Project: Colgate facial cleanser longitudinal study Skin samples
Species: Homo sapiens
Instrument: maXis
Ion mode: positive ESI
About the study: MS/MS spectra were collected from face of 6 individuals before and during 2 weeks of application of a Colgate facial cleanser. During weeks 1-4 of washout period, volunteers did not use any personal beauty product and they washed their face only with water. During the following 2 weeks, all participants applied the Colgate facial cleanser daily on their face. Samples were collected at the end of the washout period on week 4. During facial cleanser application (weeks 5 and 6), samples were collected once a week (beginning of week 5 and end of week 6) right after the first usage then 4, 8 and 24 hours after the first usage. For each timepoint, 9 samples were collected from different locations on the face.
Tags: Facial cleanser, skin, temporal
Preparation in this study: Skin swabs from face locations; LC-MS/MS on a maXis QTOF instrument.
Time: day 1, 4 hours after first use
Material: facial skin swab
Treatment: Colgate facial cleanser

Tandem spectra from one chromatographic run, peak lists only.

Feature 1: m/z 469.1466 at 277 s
1. 91.0457 : 88
2. 125.0584 : 81
3. 334.2032 : 94
4. 379.2896 : 80
5. 433.2491 : 86
6. 439.1678 : 96
7. 449.3148 : 89
8. 467.2531 : 110
9. 467.2954 : 101
10. 469.1446 : 1000

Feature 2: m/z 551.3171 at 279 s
1. 163.1079 : 230
2. 167.0732 : 274
3. 177.1186 : 233
4. 193.1190 : 277
5. 223.0681 : 247
6. 251.1184 : 279
7. 265.1419 : 258
8. 549.3051 : 929
9. 549.3657 : 698
10. 551.3193 : 1000

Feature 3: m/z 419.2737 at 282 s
1. 181.0793 : 151
2. 183.1401 : 139
3. 189.1149 : 158
4. 202.1404 : 163
5. 227.1277 : 303
6. 329.2075 : 147
7. 331.1081 : 141
8. 399.2371 : 229
9. 417.2652 : 310
10. 419.2741 : 1000

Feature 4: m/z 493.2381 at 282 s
1. 183.1035 : 44
2. 187.1107 : 57
3. 249.1077 : 195
4. 261.1131 : 49
5. 293.1684 : 60
6. 305.1336 : 78
7. 391.2147 : 44
8. 491.2279 : 57
9. 491.2738 : 68
10. 493.2408 : 1000

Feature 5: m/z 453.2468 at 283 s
1. 145.0691 : 178
2. 193.0979 : 213
3. 207.1368 : 178
4. 265.1458 : 246
5. 283.1596 : 219
6. 307.1570 : 197
7. 351.2198 : 270
8. 418.2160 : 169
9. 451.2617 : 1000
10. 453.2405 : 989

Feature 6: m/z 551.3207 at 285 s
1. 186.0942 : 125
2. 198.0900 : 136
3. 251.1195 : 136
4. 277.1887 : 224
5. 309.1727 : 239
6. 335.1797 : 207
7. 350.1941 : 182
8. 549.2870 : 521
9. 549.3613 : 373
10. 551.3171 : 1000

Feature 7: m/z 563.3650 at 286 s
1. 173.0903 : 135
2. 211.1409 : 123
3. 249.1404 : 137
4. 293.1732 : 211
5. 367.2443 : 160
6. 391.2101 : 120
7. 445.2525 : 114
8. 447.2833 : 217
9. 561.3369 : 886
10. 563.3599 : 1000

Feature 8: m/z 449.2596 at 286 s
1. 99.0442 : 107
2. 104.0691 : 145
3. 191.1086 : 100
4. 245.1409 : 133
5. 256.1392 : 93
6. 335.1829 : 161
7. 431.2576 : 162
8. 447.2270 : 131
9. 447.2667 : 213
10. 449.2563 : 1000

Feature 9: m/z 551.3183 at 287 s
1. 163.0808 : 462
2. 239.2606 : 322
3. 323.1525 : 392
4. 393.2152 : 337
5. 499.3101 : 315
6. 517.3443 : 304
7. 530.2985 : 312
8. 548.3461 : 407
9. 549.3018 : 1000
10. 549.3746 : 934

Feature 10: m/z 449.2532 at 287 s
1. 121.0327 : 131
2. 151.1166 : 96
3. 156.0605 : 118
4. 225.1134 : 95
5. 430.3266 : 100
6. 431.2532 : 418
7. 432.2526 : 93
8. 447.2272 : 209
9. 447.2673 : 134
10. 449.2597 : 1000

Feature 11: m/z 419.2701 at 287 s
1. 111.0790 : 187
2. 167.0668 : 218
3. 173.0560 : 178
4. 175.1162 : 171
5. 207.1269 : 175
6. 259.1627 : 185
7. 331.2167 : 225
8. 417.2274 : 211
9. 417.2599 : 929
10. 419.2683 : 1000

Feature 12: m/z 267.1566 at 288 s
1. 95.0847 : 162
2. 97.0976 : 153
3. 161.0832 : 92
4. 173.1068 : 205
5. 197.1140 : 106
6. 226.1067 : 92
7. 249.1402 : 200
8. 251.1745 : 125
9. 259.1320 : 106
10. 267.1559 : 1000

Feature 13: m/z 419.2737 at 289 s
1. 95.0854 : 188
2. 203.0854 : 178
3. 231.1048 : 195
4. 303.1478 : 200
5. 322.2845 : 168
6. 401.2477 : 228
7. 401.2804 : 208
8. 417.2213 : 193
9. 417.2564 : 348
10. 419.2757 : 1000

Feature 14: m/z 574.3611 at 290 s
1. 99.0437 : 909
2. 99.0825 : 811
3. 125.0950 : 680
4. 127.1094 : 1000
5. 209.1118 : 696
6. 227.1229 : 672
7. 245.1141 : 803
8. 367.2169 : 688
9. 556.3519 : 827
10. 572.3356 : 787

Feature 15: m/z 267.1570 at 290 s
1. 93.0706 : 179
2. 95.0884 : 188
3. 167.1061 : 134
4. 173.0966 : 136
5. 205.0846 : 120
6. 209.0751 : 115
7. 209.1216 : 115
8. 227.2021 : 163
9. 251.1939 : 253
10. 267.1559 : 1000

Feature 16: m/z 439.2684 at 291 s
1. 91.0560 : 180
2. 118.0854 : 167
3. 143.1065 : 195
4. 171.1076 : 180
5. 227.1270 : 419
6. 228.1330 : 167
7. 231.1615 : 167
8. 377.1780 : 188
9. 437.2482 : 432
10. 439.2670 : 1000

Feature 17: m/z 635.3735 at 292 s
1. 227.1285 : 613
2. 243.1595 : 211
3. 255.1751 : 218
4. 280.2583 : 216
5. 294.2325 : 392
6. 316.2813 : 511
7. 335.2220 : 505
8. 337.0974 : 216
9. 633.3661 : 563
10. 635.3666 : 1000

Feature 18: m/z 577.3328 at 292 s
1. 166.0919 : 349
2. 184.0739 : 277
3. 335.2194 : 267
4. 383.2061 : 258
5. 463.2805 : 188
6. 559.3029 : 194
7. 575.2742 : 192
8. 575.3189 : 318
9. 575.3466 : 518
10. 577.3309 : 1000

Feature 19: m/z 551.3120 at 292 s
1. 175.1107 : 415
2. 195.0960 : 358
3. 209.1470 : 734
4. 227.0537 : 336
5. 247.1412 : 354
6. 333.1660 : 402
7. 335.1832 : 371
8. 548.3174 : 367
9. 549.3024 : 1000
10. 549.3739 : 410

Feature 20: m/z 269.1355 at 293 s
1. 123.1145 : 46
2. 125.0945 : 50
3. 127.1136 : 45
4. 167.1456 : 43
5. 195.0739 : 30
6. 229.2144 : 57
7. 240.2685 : 43
8. 251.1694 : 67
9. 267.1691 : 43
10. 269.1324 : 1000

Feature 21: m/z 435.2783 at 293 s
1. 139.0511 : 136
2. 164.1173 : 89
3. 275.0946 : 95
4. 291.1568 : 106
5. 373.0542 : 99
6. 403.0982 : 281
7. 404.1048 : 186
8. 433.1525 : 472
9. 433.2496 : 864
10. 435.2777 : 1000

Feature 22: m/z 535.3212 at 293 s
1. 184.0724 : 417
2. 191.1373 : 167
3. 265.1339 : 158
4. 316.2837 : 196
5. 393.2155 : 228
6. 516.3147 : 177
7. 519.3400 : 175
8. 533.3031 : 380
9. 533.3784 : 227
10. 535.3197 : 1000

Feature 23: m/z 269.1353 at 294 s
1. 103.0758 : 165
2. 105.0365 : 127
3. 109.0629 : 124
4. 111.1172 : 150
5. 163.1113 : 160
6. 211.2069 : 127
7. 233.2323 : 152
8. 251.1551 : 127
9. 267.1630 : 188
10. 269.1374 : 1000

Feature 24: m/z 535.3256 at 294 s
1. 104.1070 : 145
2. 184.0687 : 237
3. 185.0812 : 157
4. 319.1852 : 328
5. 333.2037 : 186
6. 393.2223 : 147
7. 516.3009 : 147
8. 533.3066 : 569
9. 533.3715 : 209
10. 535.3286 : 1000

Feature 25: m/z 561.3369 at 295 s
1. 316.2851 : 243
2. 319.1884 : 146
3. 383.3034 : 120
4. 391.2313 : 131
5. 505.3200 : 155
6. 527.3144 : 111
7. 541.3412 : 113
8. 559.3141 : 417
9. 559.3621 : 106
10. 561.3392 : 1000

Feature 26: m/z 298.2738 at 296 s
1. 161.1338 : 272
2. 167.1046 : 257
3. 209.1910 : 283
4. 223.1768 : 268
5. 237.2222 : 412
6. 240.2398 : 382
7. 251.2560 : 268
8. 257.2531 : 500
9. 279.2333 : 1000
10. 280.2647 : 699

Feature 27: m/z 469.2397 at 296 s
1. 155.1033 : 72
2. 165.0899 : 81
3. 171.1413 : 84
4. 205.1251 : 94
5. 225.1096 : 86
6. 451.3044 : 130
7. 453.3209 : 95
8. 467.2495 : 178
9. 467.3003 : 124
10. 469.2354 : 1000

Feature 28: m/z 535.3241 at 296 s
1. 99.0835 : 166
2. 184.0712 : 270
3. 252.1630 : 217
4. 417.2345 : 168
5. 461.3001 : 168
6. 475.3256 : 168
7. 533.2125 : 245
8. 533.3079 : 977
9. 533.3721 : 274
10. 535.3225 : 1000

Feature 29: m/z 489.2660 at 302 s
1. 123.0826 : 32
2. 187.1114 : 37
3. 206.0709 : 37
4. 261.1848 : 44
5. 309.2137 : 33
6. 363.1717 : 50
7. 431.2668 : 62
8. 487.2655 : 34
9. 487.3033 : 71
10. 489.2646 : 1000

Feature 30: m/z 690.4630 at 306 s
1. 145.1022 : 148
2. 171.1371 : 1000
3. 172.1354 : 185
4. 330.3001 : 193
5. 333.2135 : 166
6. 433.2121 : 162
7. 465.2882 : 177
8. 688.3833 : 143
9. 688.4349 : 163
10. 690.4700 : 584

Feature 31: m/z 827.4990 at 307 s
1. 127.0713 : 72
2. 171.1397 : 126
3. 179.1010 : 68
4. 377.2332 : 80
5. 417.2592 : 86
6. 515.2958 : 99
7. 517.2748 : 94
8. 824.4535 : 116
9. 825.4561 : 83
10. 827.4990 : 1000

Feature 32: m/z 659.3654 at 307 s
1. 171.1396 : 543
2. 177.1227 : 326
3. 209.1164 : 457
4. 227.1252 : 1000
5. 285.1617 : 368
6. 335.2206 : 441
7. 453.2375 : 490
8. 605.3394 : 316
9. 624.3382 : 335
10. 659.3718 : 983

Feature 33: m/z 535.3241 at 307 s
1. 215.1452 : 202
2. 251.1220 : 200
3. 254.1622 : 174
4. 281.1459 : 191
5. 295.1285 : 197
6. 333.2041 : 225
7. 533.2163 : 588
8. 533.3084 : 856
9. 533.3810 : 416
10. 535.3231 : 1000

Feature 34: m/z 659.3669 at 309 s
1. 207.1488 : 626
2. 227.1305 : 783
3. 228.1220 : 657
4. 333.2024 : 701
5. 343.1927 : 671
6. 349.2023 : 1000
7. 503.3067 : 626
8. 623.3572 : 821
9. 657.3277 : 634
10. 657.3892 : 604

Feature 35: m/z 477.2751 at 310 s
1. 147.1192 : 328
2. 159.1174 : 352
3. 171.1349 : 367
4. 227.1257 : 394
5. 245.1374 : 336
6. 273.1711 : 444
7. 425.3104 : 325
8. 474.2553 : 315
9. 475.2746 : 732
10. 477.2800 : 1000

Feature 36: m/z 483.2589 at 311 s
1. 171.1339 : 63
2. 184.0717 : 79
3. 195.1020 : 88
4. 211.0932 : 89
5. 239.1264 : 119
6. 277.1799 : 68
7. 295.1517 : 98
8. 295.1880 : 170
9. 481.2550 : 173
10. 483.2567 : 1000

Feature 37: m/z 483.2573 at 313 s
1. 139.0523 : 112
2. 241.1004 : 134
3. 249.1477 : 129
4. 267.1239 : 182
5. 268.1290 : 174
6. 295.2099 : 179
7. 449.3123 : 125
8. 480.3095 : 150
9. 481.2768 : 229
10. 483.2578 : 1000

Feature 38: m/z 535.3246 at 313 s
1. 118.0860 : 402
2. 191.1055 : 356
3. 227.1220 : 364
4. 278.1453 : 375
5. 319.1925 : 548
6. 435.2801 : 441
7. 533.2963 : 425
8. 533.3331 : 441
9. 533.3734 : 479
10. 535.3246 : 1000

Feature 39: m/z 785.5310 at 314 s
1. 268.2624 : 941
2. 269.2658 : 241
3. 270.2707 : 28
4. 371.3262 : 1000
5. 372.3286 : 224
6. 373.3369 : 25
7. 437.1919 : 11
8. 783.4188 : 11

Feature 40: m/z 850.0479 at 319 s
1. 311.1266 : 31
2. 451.9571 : 32
3. 471.9507 : 34
4. 523.9484 : 59
5. 543.9623 : 45
6. 563.9777 : 31
7. 675.9746 : 68
8. 807.9982 : 1000
9. 809.0008 : 131
10. 850.0505 : 451

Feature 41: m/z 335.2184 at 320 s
1. 97.0279 : 84
2. 126.0228 : 47
3. 139.1064 : 49
4. 147.1178 : 50
5. 191.1029 : 69
6. 203.0604 : 55
7. 316.2325 : 55
8. 326.9159 : 56
9. 333.2890 : 46
10. 335.2176 : 1000

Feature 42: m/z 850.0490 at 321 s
1. 227.1351 : 48
2. 319.9394 : 65
3. 451.9563 : 39
4. 543.9593 : 71
5. 563.9667 : 61
6. 675.9743 : 123
7. 807.9976 : 1000
8. 808.9987 : 266
9. 810.0051 : 40
10. 850.0420 : 411

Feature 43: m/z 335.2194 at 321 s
1. 83.0518 : 71
2. 178.1335 : 87
3. 204.1803 : 62
4. 225.1310 : 65
5. 245.1878 : 66
6. 262.1023 : 74
7. 301.2161 : 83
8. 317.1725 : 72
9. 333.1770 : 64
10. 335.2172 : 1000

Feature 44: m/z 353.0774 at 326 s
1. 105.0340 : 121
2. 161.0928 : 182
3. 177.0851 : 112
4. 206.9727 : 103
5. 279.2368 : 104
6. 317.2283 : 112
7. 335.2176 : 95
8. 337.2276 : 149
9. 351.2107 : 167
10. 353.0770 : 1000

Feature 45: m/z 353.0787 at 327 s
1. 91.0577 : 783
2. 218.1505 : 759
3. 229.1611 : 699
4. 241.1960 : 723
5. 243.2108 : 915
6. 251.1979 : 808
7. 289.2256 : 940
8. 298.1407 : 735
9. 335.2531 : 1000
10. 351.2220 : 903

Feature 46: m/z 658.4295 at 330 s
1. 125.0944 : 401
2. 240.1317 : 236
3. 300.2931 : 343
4. 327.2133 : 248
5. 333.1614 : 261
6. 337.1053 : 1000
7. 344.3137 : 338
8. 345.1968 : 226
9. 347.2176 : 406
10. 451.3240 : 233

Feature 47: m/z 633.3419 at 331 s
1. 95.0488 : 172
2. 193.1194 : 186
3. 319.2289 : 286
4. 320.2261 : 288
5. 337.1042 : 1000
6. 338.1053 : 369
7. 365.1352 : 168
8. 475.2636 : 168
9. 556.3345 : 166
10. 631.3835 : 312

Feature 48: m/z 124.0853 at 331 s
1. 84.9582 : 217
2. 124.0876 : 1000

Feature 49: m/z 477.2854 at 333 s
1. 107.0864 : 76
2. 125.0965 : 68
3. 147.1138 : 83
4. 296.2288 : 76
5. 337.2727 : 1000
6. 338.2754 : 338
7. 398.1881 : 72
8. 457.3305 : 68
9. 461.3152 : 85
10. 475.3046 : 92

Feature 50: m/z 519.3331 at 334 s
1. 88.0378 : 19
2. 119.0841 : 16
3. 143.1010 : 13
4. 184.0731 : 1000
5. 185.0753 : 68
6. 191.1058 : 17
7. 337.2766 : 13
8. 360.2736 : 15
9. 517.3115 : 95
10. 519.3330 : 46

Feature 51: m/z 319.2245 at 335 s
1. 97.0620 : 99
2. 151.1138 : 96
3. 163.1106 : 130
4. 212.1394 : 96
5. 247.1539 : 107
6. 277.1845 : 121
7. 283.1851 : 96
8. 297.1742 : 107
9. 303.1765 : 93
10. 319.2219 : 1000

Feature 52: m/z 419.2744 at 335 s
1. 95.0857 : 93
2. 105.0700 : 67
3. 215.1804 : 56
4. 233.1588 : 64
5. 327.1348 : 55
6. 341.2542 : 108
7. 401.3375 : 59
8. 417.2428 : 83
9. 417.3357 : 111
10. 419.2769 : 1000

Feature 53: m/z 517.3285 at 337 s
1. 184.0728 : 1000
2. 193.1181 : 27
3. 231.1703 : 26
4. 245.2240 : 47
5. 263.2388 : 113
6. 275.1280 : 27
7. 293.1010 : 35
8. 359.2285 : 40
9. 515.2986 : 36
10. 515.3378 : 34

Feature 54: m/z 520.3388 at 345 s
1. 157.1259 : 288
2. 164.0849 : 291
3. 184.0687 : 777
4. 265.1605 : 336
5. 517.3005 : 1000
6. 517.3806 : 349
7. 518.3011 : 301
8. 518.3416 : 517
9. 518.3840 : 397
10. 520.3459 : 777

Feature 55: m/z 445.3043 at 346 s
1. 118.0881 : 941
2. 125.1007 : 919
3. 145.0964 : 744
4. 199.1432 : 1000
5. 218.1199 : 825
6. 221.1522 : 744
7. 274.2084 : 861
8. 325.2711 : 988
9. 443.2318 : 849
10. 443.2898 : 965

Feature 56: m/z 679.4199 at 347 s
1. 110.0356 : 36
2. 277.1790 : 33
3. 279.1602 : 37
4. 331.1963 : 37
5. 365.1257 : 49
6. 491.3214 : 115
7. 515.3242 : 43
8. 638.3700 : 33
9. 677.3729 : 284
10. 679.4162 : 1000

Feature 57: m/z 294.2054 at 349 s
1. 97.0936 : 230
2. 109.0620 : 316
3. 119.0843 : 353
4. 163.0739 : 234
5. 193.2002 : 230
6. 219.1772 : 327
7. 255.2337 : 320
8. 275.2069 : 1000
9. 276.2052 : 669
10. 277.2126 : 449

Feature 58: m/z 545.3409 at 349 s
1. 109.0601 : 230
2. 184.0727 : 941
3. 201.1497 : 233
4. 231.1732 : 169
5. 247.1292 : 191
6. 272.2244 : 169
7. 431.2660 : 195
8. 525.3294 : 162
9. 543.3210 : 644
10. 545.3478 : 1000

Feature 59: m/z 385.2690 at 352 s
1. 104.0698 : 229
2. 115.0774 : 229
3. 147.0778 : 184
4. 174.0377 : 235
5. 177.1622 : 213
6. 217.1431 : 213
7. 350.2489 : 197
8. 367.2614 : 189
9. 383.2530 : 275
10. 385.2727 : 1000

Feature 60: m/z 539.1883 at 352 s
1. 110.1085 : 60
2. 155.1070 : 51
3. 205.1594 : 86
4. 209.1524 : 77
5. 223.1342 : 45
6. 227.1243 : 47
7. 521.3485 : 73
8. 523.3640 : 64
9. 537.3297 : 53
10. 539.1902 : 1000

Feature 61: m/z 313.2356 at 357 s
1. 109.0998 : 579
2. 117.0556 : 535
3. 149.0587 : 1000
4. 219.1813 : 439
5. 266.2841 : 587
6. 294.2005 : 421
7. 295.2288 : 746
8. 296.2889 : 868
9. 297.2758 : 614
10. 311.2137 : 491

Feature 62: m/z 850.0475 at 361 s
1. 184.0757 : 59
2. 299.9274 : 83
3. 319.9338 : 60
4. 543.9623 : 65
5. 583.9949 : 69
6. 675.9866 : 133
7. 676.9909 : 72
8. 808.0015 : 1000
9. 809.0128 : 243
10. 850.0573 : 316

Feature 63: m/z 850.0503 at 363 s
1. 299.9286 : 54
2. 319.9321 : 64
3. 385.2873 : 57
4. 471.9659 : 71
5. 675.9784 : 158
6. 808.0001 : 1000
7. 808.9944 : 220
8. 847.5381 : 56
9. 848.5269 : 59
10. 850.0420 : 295

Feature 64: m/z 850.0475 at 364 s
1. 227.1403 : 78
2. 255.2305 : 256
3. 385.2852 : 95
4. 465.2529 : 86
5. 563.9702 : 76
6. 583.9783 : 73
7. 675.9744 : 129
8. 807.9937 : 1000
9. 808.9973 : 214
10. 850.0505 : 369

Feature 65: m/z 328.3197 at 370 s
1. 104.0752 : 277
2. 107.0826 : 188
3. 187.1399 : 234
4. 193.2043 : 243
5. 211.2062 : 455
6. 215.1863 : 257
7. 280.3082 : 225
8. 281.2519 : 190
9. 310.3159 : 1000
10. 311.3192 : 350

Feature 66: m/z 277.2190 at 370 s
1. 97.0572 : 163
2. 98.1088 : 163
3. 105.0735 : 202
4. 107.0909 : 254
5. 147.1273 : 161
6. 161.0917 : 286
7. 165.1280 : 169
8. 249.1768 : 204
9. 249.2212 : 214
10. 277.2199 : 1000

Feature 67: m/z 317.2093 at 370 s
1. 97.0895 : 315
2. 105.0299 : 150
3. 149.0551 : 1000
4. 150.0521 : 157
5. 209.1871 : 88
6. 232.2001 : 176
7. 295.0751 : 168

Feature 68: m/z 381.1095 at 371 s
1. 127.1100 : 236
2. 137.0911 : 130
3. 175.1466 : 166
4. 189.1283 : 145
5. 203.1493 : 166
6. 211.1536 : 153
7. 273.1771 : 140
8. 279.2255 : 138
9. 379.2581 : 117
10. 381.1042 : 1000

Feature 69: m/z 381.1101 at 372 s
1. 81.0734 : 287
2. 125.0976 : 223
3. 129.0540 : 270
4. 133.1026 : 230
5. 141.0321 : 312
6. 215.1420 : 316
7. 247.2075 : 234
8. 253.1913 : 227
9. 282.1876 : 305
10. 381.1067 : 1000

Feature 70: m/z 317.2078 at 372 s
1. 141.1847 : 47
2. 149.0615 : 95
3. 150.0651 : 103
4. 157.0927 : 140
5. 163.1120 : 179
6. 255.0975 : 89
7. 293.1666 : 136
8. 301.2095 : 89
9. 312.1417 : 78
10. 317.2076 : 1000

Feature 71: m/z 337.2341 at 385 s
1. 96.0864 : 47
2. 138.0975 : 43
3. 140.1405 : 54
4. 171.1393 : 43
5. 203.1981 : 43
6. 245.1824 : 47
7. 273.1811 : 50
8. 291.1772 : 77
9. 321.2291 : 45
10. 337.2293 : 1000

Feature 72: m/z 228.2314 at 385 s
1. 119.0591 : 136
2. 123.1091 : 119
3. 185.0563 : 128
4. 185.1339 : 113
5. 185.1543 : 119
6. 204.9742 : 117
7. 209.1812 : 151
8. 210.2124 : 81
9. 228.2288 : 1000

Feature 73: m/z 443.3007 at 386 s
1. 91.0528 : 824
2. 121.0669 : 1000
3. 161.1255 : 629
4. 169.0540 : 759
5. 175.1081 : 574
6. 181.0526 : 898
7. 182.9502 : 778
8. 331.1783 : 833
9. 401.1503 : 787
10. 425.3300 : 611

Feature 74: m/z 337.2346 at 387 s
1. 81.0422 : 45
2. 110.1033 : 43
3. 111.0568 : 37
4. 179.1055 : 50
5. 193.1221 : 55
6. 275.2089 : 42
7. 291.1871 : 72
8. 292.2749 : 53
9. 335.2111 : 62
10. 337.2329 : 1000

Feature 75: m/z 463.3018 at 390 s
1. 163.0719 : 125
2. 177.0821 : 86
3. 183.1758 : 85
4. 194.1633 : 81
5. 275.1973 : 100
6. 315.2414 : 102
7. 317.2075 : 77
8. 353.2039 : 81
9. 461.2958 : 109
10. 463.3064 : 1000

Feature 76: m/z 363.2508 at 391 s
1. 107.0698 : 40
2. 163.0755 : 42
3. 177.1571 : 34
4. 196.1217 : 31
5. 247.1285 : 32
6. 263.0773 : 30
7. 277.2120 : 42
8. 281.2451 : 79
9. 285.2444 : 40
10. 363.2469 : 1000

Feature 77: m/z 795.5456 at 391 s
1. 86.0955 : 24
2. 95.0841 : 36
3. 167.1039 : 38
4. 184.0729 : 21
5. 239.1514 : 20
6. 792.4595 : 42
7. 792.5973 : 22
8. 793.4625 : 53
9. 793.5612 : 40
10. 795.5491 : 1000

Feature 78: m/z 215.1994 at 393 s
1. 85.0965 : 860
2. 89.0628 : 398
3. 95.0793 : 414
4. 101.0592 : 711
5. 117.0795 : 438
6. 145.1043 : 570
7. 177.1718 : 1000
8. 181.1628 : 453
9. 186.1594 : 508
10. 195.1757 : 422

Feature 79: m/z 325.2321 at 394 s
1. 97.0983 : 447
2. 135.1232 : 643
3. 163.1408 : 426
4. 165.1196 : 420
5. 217.1342 : 638
6. 277.1930 : 537
7. 278.2462 : 548
8. 293.2070 : 968
9. 293.2232 : 1000
10. 307.2767 : 452

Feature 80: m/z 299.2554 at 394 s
1. 95.0839 : 842
2. 111.1162 : 730
3. 165.1347 : 802
4. 173.1202 : 710
5. 179.1952 : 585
6. 215.2052 : 585
7. 263.2241 : 566
8. 263.2481 : 1000
9. 279.2312 : 664
10. 281.2628 : 658

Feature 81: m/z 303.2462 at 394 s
1. 95.0851 : 123
2. 109.1027 : 62
3. 111.1189 : 50
4. 173.1257 : 47
5. 211.2023 : 666
6. 212.2059 : 175
7. 229.2120 : 52
8. 285.2298 : 1000
9. 286.2421 : 231
10. 303.2435 : 86

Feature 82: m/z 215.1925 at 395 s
1. 89.0590 : 77
2. 95.0824 : 117
3. 98.1001 : 65
4. 110.0967 : 70
5. 117.0848 : 100
6. 125.0883 : 73
7. 145.1117 : 60
8. 159.1222 : 77
9. 181.1143 : 59
10. 215.1965 : 1000

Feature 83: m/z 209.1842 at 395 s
1. 95.0780 : 77
2. 99.0700 : 91
3. 109.0901 : 81
4. 109.1068 : 115
5. 121.0917 : 110
6. 135.1130 : 138
7. 149.1309 : 95
8. 191.1755 : 322
9. 192.1753 : 84
10. 209.1832 : 1000

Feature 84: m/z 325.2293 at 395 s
1. 97.0908 : 406
2. 129.0582 : 436
3. 170.1165 : 400
4. 253.0967 : 479
5. 275.2008 : 558
6. 283.2577 : 564
7. 293.1735 : 436
8. 309.2834 : 546
9. 323.2023 : 1000
10. 323.2355 : 873

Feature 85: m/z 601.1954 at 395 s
1. 177.1087 : 43
2. 233.0737 : 132
3. 234.0757 : 90
4. 319.2217 : 43
5. 381.0777 : 100
6. 479.1483 : 94
7. 598.4376 : 107
8. 599.3470 : 55
9. 599.4488 : 65
10. 601.1898 : 1000

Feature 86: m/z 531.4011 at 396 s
1. 118.0780 : 20
2. 133.0848 : 24
3. 193.1107 : 19
4. 235.0769 : 18
5. 247.0799 : 20
6. 294.1882 : 18
7. 328.1925 : 20
8. 393.2041 : 20
9. 529.3248 : 123
10. 531.4017 : 1000

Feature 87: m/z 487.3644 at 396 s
1. 93.0761 : 15
2. 173.1161 : 17
3. 197.0811 : 14
4. 215.1910 : 18
5. 317.2036 : 13
6. 470.3765 : 14
7. 471.3533 : 15
8. 485.2573 : 30
9. 485.2927 : 32
10. 487.3669 : 1000

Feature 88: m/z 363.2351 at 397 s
1. 109.0880 : 816
2. 195.1081 : 855
3. 213.1640 : 1000
4. 259.2087 : 1000
5. 265.2199 : 763
6. 274.1655 : 947
7. 277.1828 : 776
8. 299.0976 : 802
9. 323.1754 : 816
10. 329.2431 : 763

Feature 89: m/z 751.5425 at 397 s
1. 86.0846 : 14
2. 361.2461 : 20
3. 395.2174 : 14
4. 429.2186 : 17
5. 498.2830 : 14
6. 747.5894 : 19
7. 749.3414 : 23
8. 749.3909 : 28
9. 749.4745 : 33
10. 751.5329 : 1000

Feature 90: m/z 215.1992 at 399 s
1. 85.0959 : 132
2. 117.0869 : 203
3. 121.0919 : 103
4. 125.1304 : 105
5. 135.1178 : 105
6. 136.1154 : 116
7. 153.1684 : 139
8. 159.1358 : 125
9. 197.1229 : 169
10. 215.1981 : 1000

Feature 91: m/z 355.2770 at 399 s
1. 97.0638 : 833
2. 120.0723 : 823
3. 134.1038 : 791
4. 243.2173 : 906
5. 261.2293 : 1000
6. 277.2562 : 667
7. 291.1841 : 718
8. 315.2925 : 812
9. 331.3119 : 854
10. 353.2689 : 667

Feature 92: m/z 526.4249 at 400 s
1. 96.0492 : 87
2. 133.0854 : 228
3. 177.1122 : 245
4. 239.1611 : 115
5. 465.3808 : 93
6. 509.4060 : 428
7. 510.3718 : 125
8. 510.4027 : 173
9. 511.4153 : 158
10. 526.4304 : 1000

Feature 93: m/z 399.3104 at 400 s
1. 159.1199 : 10
2. 171.1409 : 9
3. 293.2522 : 8
4. 296.2949 : 9
5. 303.2896 : 8
6. 312.2915 : 9
7. 325.2754 : 11
8. 353.2751 : 10
9. 397.2868 : 16
10. 399.3103 : 1000

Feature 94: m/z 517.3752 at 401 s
1. 101.0570 : 19
2. 157.0827 : 16
3. 199.1201 : 20
4. 381.2186 : 16
5. 427.3407 : 20
6. 455.3055 : 19
7. 514.3369 : 34
8. 515.3325 : 67
9. 515.3673 : 96
10. 517.3807 : 1000

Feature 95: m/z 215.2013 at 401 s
1. 89.0548 : 477
2. 95.0861 : 750
3. 97.0963 : 727
4. 98.1041 : 1000
5. 101.0647 : 545
6. 103.0837 : 989
7. 121.1073 : 329
8. 135.1217 : 397
9. 177.1714 : 716

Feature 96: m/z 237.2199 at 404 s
1. 93.0722 : 65
2. 95.0840 : 78
3. 97.0692 : 79
4. 97.0996 : 88
5. 109.0984 : 58
6. 135.1199 : 119
7. 182.1655 : 63
8. 196.1482 : 74
9. 219.2103 : 177
10. 237.2178 : 1000

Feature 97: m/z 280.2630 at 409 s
1. 81.0684 : 137
2. 93.0659 : 143
3. 95.0816 : 214
4. 97.0993 : 127
5. 109.0985 : 146
6. 133.0975 : 136
7. 161.1277 : 191
8. 198.1827 : 151
9. 245.2205 : 295
10. 263.2336 : 1000

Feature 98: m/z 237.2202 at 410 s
1. 82.0705 : 127
2. 97.1002 : 146
3. 109.0973 : 103
4. 117.0904 : 216
5. 163.0679 : 109
6. 173.0440 : 113
7. 203.1816 : 78
8. 219.2064 : 129
9. 220.2155 : 113
10. 237.2186 : 1000

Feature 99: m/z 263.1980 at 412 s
1. 109.0990 : 185
2. 165.0784 : 188
3. 167.0674 : 118
4. 227.1631 : 158
5. 247.2353 : 48
6. 252.1142 : 115
7. 261.2179 : 36
8. 263.1948 : 1000

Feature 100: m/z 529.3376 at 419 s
1. 135.1152 : 35
2. 319.1346 : 106
3. 375.1742 : 58
4. 452.3915 : 50
5. 471.3325 : 57
6. 487.2913 : 41
7. 526.4294 : 43
8. 527.3346 : 61
9. 527.3835 : 38
10. 529.3329 : 1000
